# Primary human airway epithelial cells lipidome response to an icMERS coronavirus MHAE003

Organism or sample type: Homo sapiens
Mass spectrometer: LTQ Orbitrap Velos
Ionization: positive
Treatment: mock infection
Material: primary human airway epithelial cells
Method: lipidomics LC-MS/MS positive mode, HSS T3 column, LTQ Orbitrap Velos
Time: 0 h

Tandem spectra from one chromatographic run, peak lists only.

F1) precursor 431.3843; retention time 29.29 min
#Ion m/z	height
149.0778	3.63
163.1795	9.48
173.1567	18.12
175.1616	6.79
181.1559	10.94
193.1700	6.48
198.2037	11.96
209.1661	10.42
211.2197	6.63
226.2653	7.40
227.1882	17.03
228.2054	51.03
229.0992	6.39
244.1639	100.00
272.1935	5.81
375.2572	4.51
386.4389	5.31
413.3670	13.66

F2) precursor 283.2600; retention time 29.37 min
#Ion m/z	height
121.1604	2.20
123.1248	4.24
125.1314	2.25
136.9571	2.60
151.1860	3.27
167.1629	3.90
171.1809	4.45
177.0901	3.31
199.2071	5.15
200.2258	2.23
227.2230	11.35
238.2965	2.39
247.3108	31.86
248.2601	4.82
255.2773	4.97
264.3074	4.04
265.2629	100.00
266.2424	7.29

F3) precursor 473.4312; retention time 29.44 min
#Ion m/z	height
237.1219	5.63
315.1900	5.83
342.3853	7.01
347.2881	5.62
351.3052	6.26
389.2866	6.57
410.4713	9.27
413.4518	8.18
415.3577	13.81
417.2699	100.00
418.3486	15.05
427.5072	8.76
428.4270	11.05
438.5030	5.48
445.5358	6.43
454.6611	12.01
455.4215	94.92
456.4276	33.45

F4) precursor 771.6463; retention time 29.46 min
#Ion m/z	height
471.1821	20.20
487.3071	20.07
501.2576	15.27
599.4872	21.88
629.7605	11.30
630.6866	14.50
659.5386	43.99
673.6827	26.81
685.5854	19.97
686.5493	22.22
690.8265	12.78
697.6084	15.21
711.6195	24.76
713.6710	26.71
735.5640	29.00
739.5831	12.03
753.6000	100.00
754.5942	41.92

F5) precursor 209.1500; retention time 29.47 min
#Ion m/z	height
81.0571	5.85
121.1445	2.39
125.1212	4.60
127.1666	3.47
133.1491	2.79
135.1392	2.40
149.1077	22.81
152.1852	4.71
153.0849	5.17
163.1207	15.26
165.1598	2.81
166.0959	6.11
167.0802	8.49
173.1620	62.55
174.1531	3.10
181.2228	5.59
191.1516	100.00
192.1320	12.56

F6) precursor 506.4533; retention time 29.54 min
#Ion m/z	height
239.2068	4.98
281.2188	14.72
282.2366	20.83
321.3107	3.59
351.3506	33.47
352.3459	3.12
393.3792	41.63
394.3683	100.00
395.1866	3.64
488.4622	5.02

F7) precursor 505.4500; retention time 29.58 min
#Ion m/z	height
140.1067	0.60
239.1977	0.97
281.1956	13.67
351.3228	4.22
393.3207	27.69
433.4007	0.91
490.4234	1.05
505.4456	100.00

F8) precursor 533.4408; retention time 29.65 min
#Ion m/z	height
140.0651	2.54
294.1994	5.56
309.2377	31.86
379.3399	3.87
421.3574	100.00
422.1382	2.34
473.3801	2.82
475.4727	3.28
477.3802	2.02
497.4474	2.27
505.5291	4.10
515.5117	20.64
516.4861	4.35

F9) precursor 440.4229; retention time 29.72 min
#Ion m/z	height
337.3938	3.17
352.4187	6.10
355.2562	6.83
358.3868	13.95
366.3832	3.31
367.3465	4.94
377.4514	8.57
380.4240	6.26
382.4453	46.53
383.3373	6.21
384.3179	17.07
393.4223	3.73
396.3415	2.80
404.4864	7.65
405.4071	10.66
412.4876	3.34
422.4666	100.00
423.3647	45.00

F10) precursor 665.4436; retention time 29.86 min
#Ion m/z	height
475.5024	4.54
533.5079	7.43
534.6251	7.09
552.6387	3.88
589.5017	4.37
591.5919	10.70
602.6333	4.30
604.7584	7.91
605.6207	31.45
606.6481	4.39
607.5342	13.83
608.8688	4.99
609.6435	8.19
620.5812	4.35
630.6854	7.06
646.7131	100.00
647.6877	78.66
648.6611	10.78

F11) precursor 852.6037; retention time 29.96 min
#Ion m/z	height
199.1212	61.23
227.1949	100.00
459.3544	4.55
460.7076	2.22
487.3712	5.22
503.4445	2.49
531.4666	2.66
818.7694	2.13
834.6796	5.53
835.6793	30.64

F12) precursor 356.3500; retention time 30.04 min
#Ion m/z	height
270.2991	4.31
282.3427	4.12
295.3257	63.92
296.2948	17.32
300.3311	2.22
310.3519	54.64
311.3431	3.37
312.3458	2.52
314.3457	11.52
321.3606	4.41
326.3834	6.19
328.3015	2.81
337.4142	3.98
338.3606	100.00
339.3066	10.34

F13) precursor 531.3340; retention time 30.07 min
#Ion m/z	height
309.1611	18.19
345.1251	2.62
377.3019	6.12
401.1879	3.47
418.2923	11.31
419.1975	7.76
419.2951	3.95
441.2553	9.95
443.2350	5.57
446.3596	12.77
457.2487	2.73
475.2608	100.00

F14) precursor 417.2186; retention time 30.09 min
#Ion m/z	height
305.1165	6.61
314.2918	2.29
319.0971	6.93
358.3513	2.19
360.3777	3.27
361.1943	100.00
362.0699	3.39
363.1856	12.52
375.2161	11.05
398.4324	6.05
399.3723	15.39

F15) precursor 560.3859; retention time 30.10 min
#Ion m/z	height
419.3886	16.61
447.4366	11.77
448.4597	16.76
473.3550	65.67
475.3845	9.46
497.4083	30.08
500.4118	14.04
502.4410	18.95
503.4265	19.60
504.3868	21.90
515.2504	30.79
516.5672	12.44
523.5998	10.61
525.5422	9.16
541.6288	42.31
542.4800	100.00
543.3962	55.86
551.5788	11.74

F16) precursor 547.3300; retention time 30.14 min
#Ion m/z	height
292.2076	12.09
431.4288	4.14
434.3625	5.17
445.7415	4.62
459.4394	4.40
473.4157	11.63
474.3660	6.06
487.4871	34.64
489.4992	18.24
490.5335	12.15
491.4911	19.04
501.5399	7.86
502.5229	8.61
511.4550	7.03
515.5031	6.32
528.5002	21.15
529.5132	100.00
530.4988	22.46

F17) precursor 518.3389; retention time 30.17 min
#Ion m/z	height
361.1561	14.38
417.2184	100.00
473.2814	61.23

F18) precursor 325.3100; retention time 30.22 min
#Ion m/z	height
95.0855	12.84
97.1011	13.46
109.1012	15.85
111.1168	13.30
115.0752	5.78
121.1009	7.00
123.1167	12.36
129.0908	5.09
137.1325	6.54
139.1116	6.48
149.1322	7.16
153.1272	4.76
161.0960	6.43
163.1480	5.63
167.1431	4.94
269.1887	4.65
307.2993	12.72
325.3069	100.00

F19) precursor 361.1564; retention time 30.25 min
#Ion m/z	height
101.0370	4.33
115.0248	4.88
119.0784	7.18
137.0087	13.35
263.0701	8.56
287.3581	2.29
304.3596	3.00
305.0945	100.00
307.0943	14.17
313.2943	7.52
319.1245	13.95
343.3187	16.19

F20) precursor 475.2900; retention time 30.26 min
#Ion m/z	height
307.0972	2.66
361.1580	2.50
362.1591	16.53
363.1620	25.07
363.2492	2.51
417.2115	2.31
417.3697	2.79
418.2213	24.66
419.2251	100.00
475.2898	20.10

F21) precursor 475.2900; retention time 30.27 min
#Ion m/z	height
417.3101	15.41
418.2844	93.36
419.2282	100.00
419.9595	5.04
457.4275	2.52
458.3695	3.32

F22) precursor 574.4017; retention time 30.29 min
#Ion m/z	height
461.4776	39.44
462.5544	39.73
473.3904	68.90
474.4276	52.59
475.4550	58.79
489.4753	18.09
511.5318	19.36
514.4608	16.07
515.5195	40.68
516.5454	26.94
517.6911	26.85
518.4446	27.10
519.1244	36.15
529.5192	30.63
538.4994	20.83
555.5809	68.04
556.4944	100.00
557.4114	38.91

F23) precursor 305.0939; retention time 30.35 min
#Ion m/z	height
123.1268	2.22
137.1243	3.29
151.1209	4.64
153.1239	2.08
161.1007	2.12
165.1601	5.04
175.1557	3.06
179.1874	5.79
193.1725	2.71
207.2070	4.03
219.2077	2.91
247.2624	3.69
248.1888	2.71
251.0576	48.02
263.0609	100.00
263.8360	2.00
287.2408	35.45

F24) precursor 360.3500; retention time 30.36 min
#Ion m/z	height
97.0647	5.22
106.9148	2.99
109.1008	2.91
115.0753	13.03
122.0602	3.70
191.1064	21.55
192.1097	16.31
251.0473	9.84
263.0466	36.98
273.7950	2.25
304.0792	5.46
305.0929	100.00
307.1096	11.15
319.1088	9.46
342.2759	9.25
348.3375	2.65
350.8374	2.18

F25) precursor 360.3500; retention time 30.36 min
#Ion m/z	height
97.0971	3.63
111.0893	2.03
115.0440	25.12
191.1489	7.01
192.1732	2.13
263.0764	8.79
304.2615	3.61
305.0840	100.00
307.1224	11.94
319.1434	9.92
342.2994	7.31
343.1804	2.95

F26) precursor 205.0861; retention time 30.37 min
#Ion m/z	height
81.0770	3.87
109.1318	7.61
130.1462	3.97
133.0485	2.23
135.0102	62.50
143.1280	7.60
145.1124	11.63
149.0768	100.00
149.9482	3.83
159.1155	5.18
161.1238	2.33
164.1144	6.43
177.2137	9.99
187.1361	19.17
188.1997	39.21

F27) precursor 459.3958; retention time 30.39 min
#Ion m/z	height
273.1637	7.34
291.1735	35.11
328.3523	45.04
332.2251	7.72
333.2222	13.33
337.1914	4.13
385.3247	4.93
386.3267	6.67
399.3897	6.27
401.3553	5.84
403.2595	50.34
413.4391	7.35
414.4015	6.27
423.2832	11.11
424.3154	5.01
440.6909	10.62
441.3996	100.00
442.3949	22.61

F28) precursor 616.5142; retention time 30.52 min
#Ion m/z	height
293.3648	4.80
350.2911	3.75
432.4047	22.62
462.4479	49.61
477.5673	4.09
478.4790	6.77
503.5213	13.38
504.4687	100.00
505.5041	6.00
530.5764	7.14
544.5874	17.24
557.5628	5.86
571.6669	7.86
586.5989	45.75
598.5966	7.60
599.5982	4.92
601.5607	40.28
602.5938	4.13

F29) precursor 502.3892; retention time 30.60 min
#Ion m/z	height
292.2095	13.37
295.2422	9.01
331.1652	16.44
363.3767	9.16
389.3293	5.08
390.3894	13.55
417.3591	8.97
439.4290	13.99
442.3830	11.63
444.5067	6.73
445.3787	21.41
446.3227	37.67
457.2866	100.00
458.2044	6.27
467.4402	7.28
483.4778	24.23
484.4500	56.05
485.4088	59.72

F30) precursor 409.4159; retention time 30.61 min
#Ion m/z	height
99.1119	32.84
123.0819	8.20
140.1267	28.15
155.1390	22.33
183.2003	4.52
307.3127	2.98
321.3818	3.70
335.3538	5.37
336.3842	11.04
349.4206	5.68
353.2862	15.11
363.3794	5.63
367.3418	5.09
373.3086	9.34
381.4276	3.26
390.4313	8.33
391.4219	100.00
392.4610	37.89

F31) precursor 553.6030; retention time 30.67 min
#Ion m/z	height
270.3135	38.22
433.5187	5.87
465.4731	5.35
469.4536	7.87
477.5323	11.57
479.4424	8.02
481.4354	7.58
490.5406	8.59
493.5229	19.58
495.5055	19.11
497.1592	40.44
498.0114	18.90
507.7105	12.13
517.5535	13.06
535.4863	100.00
536.4528	32.19
537.4572	5.62
553.6093	55.89

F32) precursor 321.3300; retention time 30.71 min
#Ion m/z	height
123.1277	7.40
135.0795	10.70
137.1816	9.77
149.1077	9.56
151.0857	8.30
163.1381	7.29
175.1566	23.10
176.1097	27.36
177.1366	18.02
191.2367	5.79
207.2057	7.10
219.2589	7.75
221.2711	5.84
237.1236	7.58
247.2769	7.90
251.2766	7.90
303.3573	100.00
318.3276	10.68

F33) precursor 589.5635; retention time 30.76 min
#Ion m/z	height
270.2065	5.70
306.3223	100.00
391.4101	14.00
405.3382	4.82
477.3990	31.98
502.6014	40.97
527.5356	5.64
529.4557	13.44
531.2762	17.57
532.9323	13.61
533.8513	18.01
543.7590	5.98
544.5848	9.66
545.6053	6.11
553.6794	16.87
557.5569	5.90
571.6011	57.62
572.4911	11.82

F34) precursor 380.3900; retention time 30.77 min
#Ion m/z	height
170.1450	4.64
184.1994	9.40
198.2356	5.60
212.2563	5.76
240.2870	12.76
268.3077	29.81
282.3308	18.70
296.3053	32.00
310.3040	27.60
321.3532	12.81
322.2931	5.20
323.3214	5.11
324.3181	38.53
338.3993	100.00
339.0640	6.75
352.3210	13.72
362.3724	69.98
363.3583	15.88

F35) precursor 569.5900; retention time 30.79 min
#Ion m/z	height
284.3105	51.03
285.2849	100.00
286.2839	52.78
506.5416	3.08
513.3837	2.40
551.5338	5.30

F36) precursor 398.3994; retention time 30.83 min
#Ion m/z	height
99.0804	6.96
127.1117	2.23
183.1742	9.07
338.3777	8.33
354.3734	6.62
355.3763	70.80
356.3798	11.82
380.3883	100.00
398.3962	13.11

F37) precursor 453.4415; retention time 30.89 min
#Ion m/z	height
191.2262	16.41
233.1454	39.92
327.1539	9.82
331.3368	5.78
369.2957	6.95
379.4298	8.44
393.3358	17.25
395.4269	10.31
397.3114	38.16
406.4689	23.74
407.4393	7.87
408.4420	10.08
411.4689	12.35
421.4432	6.33
425.4898	5.39
434.8388	10.88
435.4874	100.00
436.4092	32.30

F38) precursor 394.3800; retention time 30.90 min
#Ion m/z	height
109.1360	7.47
137.0951	4.48
151.0811	5.09
152.1328	4.74
154.1533	5.25
165.1403	4.75
296.2704	7.82
324.3661	7.58
334.3401	6.13
336.3191	9.16
338.3359	10.10
349.4133	5.29
352.2751	5.53
358.3433	11.81
362.4228	4.41
366.3469	7.69
376.3835	100.00
377.2870	21.45

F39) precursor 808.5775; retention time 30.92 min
#Ion m/z	height
199.1768	66.41
227.2299	100.00
459.4464	4.61
487.4314	5.84
503.4380	2.10
749.2621	3.54
790.6489	6.88
791.6774	44.02

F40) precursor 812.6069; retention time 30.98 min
#Ion m/z	height
199.0877	64.36
227.1439	100.00
243.1886	2.40
271.2208	4.19
331.2676	3.57
359.2732	4.84
727.3690	2.13
753.7133	3.80
794.6740	7.15
795.6786	9.80

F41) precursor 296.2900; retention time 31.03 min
#Ion m/z	height
83.1114	53.32
85.1014	18.93
97.1109	94.09
111.1013	100.00
125.1110	69.09
139.1256	37.45
156.1290	22.85
170.1309	35.91
184.1961	39.94
198.2264	39.04
199.1465	21.48
212.2404	56.74
213.1429	23.71
226.2520	47.92
239.2680	24.78
240.2296	55.86
278.2151	51.37
279.2436	31.64

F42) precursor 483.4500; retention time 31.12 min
#Ion m/z	height
140.1325	5.34
213.1833	3.56
427.2818	8.11
438.4764	2.24
449.5271	2.13
465.4805	5.85
466.5426	14.60
475.0234	100.00

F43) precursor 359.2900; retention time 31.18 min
#Ion m/z	height
109.1010	0.80
135.0803	0.96
149.0595	0.82
189.1278	0.91
191.1066	36.65
205.1216	0.77
359.2938	100.00

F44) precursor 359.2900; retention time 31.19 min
#Ion m/z	height
149.0782	4.69
151.1919	3.29
163.1244	4.99
177.1324	3.20
191.0663	100.00
191.9046	3.16
205.1201	5.74
219.1652	4.31
233.1394	5.59
247.2112	2.95
275.3068	5.70
289.2649	4.94
303.1147	7.70
317.2908	3.02
323.3819	3.74
340.3426	5.26
341.2900	31.88
342.3194	10.39

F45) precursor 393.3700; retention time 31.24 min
#Ion m/z	height
109.1051	10.02
123.1442	7.21
137.1814	4.67
149.1177	3.27
151.1182	13.50
165.1380	5.76
191.1726	4.61
249.2368	4.23
267.2532	2.88
281.2350	5.80
333.3823	3.13
335.3622	16.76
337.2810	9.50
347.4226	5.59
351.3872	3.55
357.3748	10.34
375.4148	100.00
376.3096	23.36

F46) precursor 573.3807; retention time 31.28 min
#Ion m/z	height
286.3286	36.25
287.3505	30.42
419.4555	18.21
461.3690	100.00
475.4718	8.32
489.4396	7.82
513.3721	15.32
515.4652	17.85
516.3721	11.59
517.4079	28.83
527.5063	10.03
528.5037	9.74
529.5730	7.84
541.4825	9.86
554.5515	28.93
555.5065	81.49
556.5162	12.06
558.5146	7.82

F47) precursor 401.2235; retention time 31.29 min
#Ion m/z	height
233.2470	4.46
273.3294	2.28
275.2400	5.42
279.2177	2.31
287.2185	3.21
289.2809	2.37
301.3356	4.96
317.2473	2.74
341.3799	2.82
343.3875	2.96
345.1935	100.00
346.2263	4.88
355.4099	5.76
356.3962	11.19
365.4093	5.06
382.4381	30.13
383.3550	57.08
384.2896	5.76

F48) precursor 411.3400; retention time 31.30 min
#Ion m/z	height
99.0858	6.76
155.0784	16.74
156.0720	6.41
225.1066	7.03
287.2287	6.03
299.2032	8.35
309.3403	5.08
338.3554	9.36
341.2121	4.65
351.4208	4.69
354.2793	8.37
355.3114	100.00
356.2056	6.69
378.4138	4.91
379.4187	5.84
392.4472	27.36
393.3878	77.78
394.4315	6.90

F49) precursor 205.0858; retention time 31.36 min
#Ion m/z	height
95.0671	10.68
107.1080	9.92
109.1191	11.04
116.1308	4.04
121.1600	15.91
129.8770	11.74
134.1616	3.99
135.0461	100.00
141.1511	8.03
145.1625	9.48
147.0637	8.91
149.0347	54.25
161.0978	8.16
163.1589	33.54
163.9670	7.90
177.2154	27.61
187.1501	43.73
188.1638	51.76

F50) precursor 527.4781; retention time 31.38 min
#Ion m/z	height
321.2570	5.06
341.2991	19.45
383.3277	6.92
425.4349	6.84
442.4411	7.83
453.3976	8.01
464.4944	9.58
467.4798	16.98
469.4595	21.35
471.3416	72.80
472.2880	10.74
481.3927	20.18
482.4324	16.42
491.3362	6.70
508.4864	8.14
509.4925	100.00
510.4612	35.82
519.0944	53.22

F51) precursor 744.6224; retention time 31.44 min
#Ion m/z	height
100.0757	1.69
156.1383	4.69
184.0732	10.19
322.2347	18.12
323.2390	1.13
348.2503	2.30
434.3593	0.99
476.3589	3.61
477.3651	33.74
478.3662	1.27
503.3792	1.47
588.4833	0.68
589.4908	16.66
590.4951	0.94
631.4856	2.87
632.4952	28.03
716.6008	1.03
744.6212	100.00

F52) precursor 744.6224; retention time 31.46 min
#Ion m/z	height
322.2417	16.58
476.4693	7.03
477.4443	64.50
478.4264	3.29
588.5745	2.11
589.5652	31.32
590.6670	2.31
631.6853	9.19
632.5966	100.00
633.4500	2.63
726.6399	4.74

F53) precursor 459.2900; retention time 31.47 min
#Ion m/z	height
347.1410	5.00
385.1927	2.69
401.2172	5.11
402.2269	30.69
403.2317	100.00
441.2550	13.72

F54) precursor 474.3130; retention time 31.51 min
#Ion m/z	height
362.1595	3.20
363.2454	8.95
418.3263	22.45
419.2988	100.00
457.4595	12.73
458.3449	40.36

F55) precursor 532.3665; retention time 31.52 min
#Ion m/z	height
251.0885	6.65
363.3423	7.23
420.3579	17.37
447.4328	13.55
457.3930	100.00
458.3138	16.48
469.4099	20.58
471.4674	10.60
473.5749	7.91
474.4737	13.99
475.5744	18.54
476.4397	19.52
487.5024	59.62
489.4188	8.56
497.4434	14.97
513.5200	41.67
514.4668	84.96
515.3758	55.13

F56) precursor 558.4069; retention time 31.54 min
#Ion m/z	height
446.4388	7.09
457.3259	53.08
458.3708	36.99
459.3759	49.32
473.3878	7.24
495.5220	9.66
497.3741	72.12
498.3357	9.75
500.4700	16.38
501.4531	22.84
502.4594	11.77
513.4420	15.37
515.3889	50.83
522.7454	11.43
523.6673	8.65
539.5466	28.74
540.5441	100.00
541.4877	60.84

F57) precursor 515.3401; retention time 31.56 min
#Ion m/z	height
347.1406	3.34
385.1903	3.94
403.2029	18.38
441.2550	34.06
459.2655	100.00
497.3168	3.71

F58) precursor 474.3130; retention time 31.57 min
#Ion m/z	height
362.3249	10.27
418.3473	100.00
456.6766	3.36
457.4095	30.25

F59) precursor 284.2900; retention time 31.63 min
#Ion m/z	height
83.1037	9.93
88.1257	10.10
152.1468	14.01
165.0757	7.59
169.1557	9.25
170.1654	14.01
172.2131	9.97
212.2379	12.01
213.1066	7.52
226.2267	8.54
228.2070	11.43
238.2376	11.10
239.2357	16.38
242.1390	8.66
248.1849	23.85
256.2926	12.95
266.2502	100.00
267.2011	36.68

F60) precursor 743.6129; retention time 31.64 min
#Ion m/z	height
322.2524	5.20
476.4283	38.01
477.4172	9.30
502.4503	2.24
544.5088	7.73
545.4978	6.85
588.5867	12.87
589.5942	6.84
630.6172	23.33
631.5663	100.00
632.4751	2.43
657.7046	3.01

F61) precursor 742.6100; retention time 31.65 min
#Ion m/z	height
98.0964	22.96
140.1068	28.32
286.3100	8.90
320.2188	8.25
322.2347	98.88
346.2345	11.71
348.2496	7.90
388.2815	18.25
390.2972	23.99
402.2972	13.43
460.3631	8.83
476.3577	100.00
501.3651	20.12
527.4177	12.37
544.4199	43.58
588.4830	19.73
630.4805	42.02
742.6057	24.18

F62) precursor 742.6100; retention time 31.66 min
#Ion m/z	height
286.3264	6.19
322.2444	2.89
460.4539	5.08
476.4248	11.35
477.4406	7.24
501.4467	4.59
526.5314	2.49
543.6812	3.18
544.5297	27.32
557.5087	2.49
572.6038	2.62
588.5929	6.05
589.5880	4.91
630.5779	100.00
631.4602	4.80
638.6199	2.46
656.6599	9.05
724.6367	2.06

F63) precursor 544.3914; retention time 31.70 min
#Ion m/z	height
140.1230	3.88
293.3045	6.85
405.4365	48.49
431.4926	8.29
432.4507	100.00
433.2422	2.17
457.3109	18.44
484.4598	2.88
487.4268	4.28
488.4272	16.10
499.4927	3.28
508.6581	3.46
525.5364	5.30
526.5518	16.96
527.4026	4.56

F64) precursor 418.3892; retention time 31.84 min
#Ion m/z	height
95.0950	7.49
97.0581	3.07
99.1339	3.27
111.1361	4.25
113.0434	23.58
125.0467	3.80
131.0082	100.00
132.0470	11.52
149.1403	3.25
163.2039	3.17
191.2276	3.60
297.3548	3.55
317.3254	3.34
362.1577	52.73
362.8989	3.59
372.3736	3.57
400.3148	26.03
401.2898	7.56

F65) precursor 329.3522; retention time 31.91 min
#Ion m/z	height
98.9842	16.90
116.0595	4.97
123.1170	7.00
129.9987	5.65
135.0804	12.05
143.0299	5.18
161.0957	8.12
177.1856	5.60
189.1270	14.82
203.1427	39.35
213.2405	10.51
269.0013	5.94
272.1139	5.70
276.0918	5.05
298.3076	6.35
299.3138	100.00

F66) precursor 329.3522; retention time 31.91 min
#Ion m/z	height
149.0821	7.09
161.1211	6.98
175.1562	13.54
189.1081	14.09
203.1058	24.94
217.2182	7.63
219.1376	6.63
233.2730	8.99
245.1869	8.10
253.0656	6.99
259.2207	9.55
273.3194	19.06
284.3043	100.00
285.2807	8.76
299.3058	64.06
301.2276	6.74
311.3391	53.08
312.3806	14.51

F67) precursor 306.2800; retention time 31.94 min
#Ion m/z	height
81.0972	9.28
123.1268	15.28
135.0956	9.54
137.0676	9.31
138.1425	13.99
179.2003	7.92
180.2071	9.75
194.2466	14.72
208.2242	9.09
221.2284	8.94
222.1857	13.81
232.1656	6.43
246.2106	33.18
248.2426	8.97
249.1345	31.54
250.2245	34.77
288.2907	100.00
289.1803	31.23

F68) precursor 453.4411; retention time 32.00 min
#Ion m/z	height
183.1391	5.37
295.3260	3.99
309.2902	2.84
327.3208	4.65
375.3446	3.06
379.3246	6.37
395.4803	5.24
397.4281	10.01
407.4387	3.93
408.4833	6.52
417.4164	5.48
420.4645	2.94
421.5156	3.42
425.4789	3.22
434.6771	6.62
435.4538	100.00
436.4814	24.27
438.5296	10.77

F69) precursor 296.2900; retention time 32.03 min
#Ion m/z	height
85.0465	25.78
97.1279	100.00
111.0439	89.11
128.0853	23.52
139.1642	20.67
142.1309	24.18
170.2198	45.07
184.1532	66.89
212.2536	36.47
213.2061	55.47
221.2353	26.95
236.2856	54.10
239.2993	80.91
247.2317	67.14
254.3167	21.33
266.3095	45.26
268.3342	70.07
279.2436	76.66

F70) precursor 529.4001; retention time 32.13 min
#Ion m/z	height
412.4245	8.20
417.3773	6.20
445.4307	6.65
455.4482	6.68
457.5154	10.62
466.4382	13.12
469.1511	13.42
471.4893	19.47
473.2885	92.87
474.3239	7.10
483.5604	6.79
484.4862	7.90
487.3862	9.28
494.4968	10.59
510.7482	25.56
511.5069	100.00
512.4102	22.61
520.6671	6.32

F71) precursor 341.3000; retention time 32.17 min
#Ion m/z	height
81.0932	20.23
85.1138	8.13
95.0650	23.23
97.0911	27.44
109.0954	26.03
111.1243	17.90
123.1144	16.55
125.1136	5.26
137.1029	13.93
151.0667	7.12
228.2678	8.28
249.2751	13.77
267.2763	49.37
285.2730	100.00
285.9145	7.92
296.3198	17.69
313.3631	21.68
323.2907	22.86

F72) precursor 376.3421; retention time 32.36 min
#Ion m/z	height
151.0631	3.36
152.1144	3.48
195.1679	3.05
229.2544	3.48
236.2394	3.17
250.1966	3.92
256.3085	4.07
266.3206	4.14
292.6969	4.64
304.2660	2.91
318.3877	7.41
320.3701	2.94
321.2194	8.37
331.3440	2.58
346.6768	2.92
354.1084	3.35
358.2917	48.58
359.3482	100.00

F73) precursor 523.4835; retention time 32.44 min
#Ion m/z	height
295.2446	2.11
311.3526	3.75
312.2970	7.24
329.3911	9.88
337.3168	2.30
379.3051	3.28
435.4118	2.08
449.5478	4.18
463.4135	9.53
465.4577	32.62
466.4850	2.84
467.3284	5.90
476.5258	3.11
477.4810	2.35
478.5427	3.00
487.5411	6.95
505.3994	58.01
506.4616	100.00

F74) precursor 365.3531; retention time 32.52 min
#Ion m/z	height
111.1016	5.14
123.1149	8.08
125.1155	4.12
137.1084	4.75
165.1385	7.16
179.1170	4.92
193.1841	5.19
207.2483	6.20
221.1999	4.87
253.2753	4.43
289.3552	7.69
291.1782	4.68
307.2793	9.15
309.3217	7.05
319.3801	5.35
329.3661	15.54
347.3347	100.00
348.2744	4.98
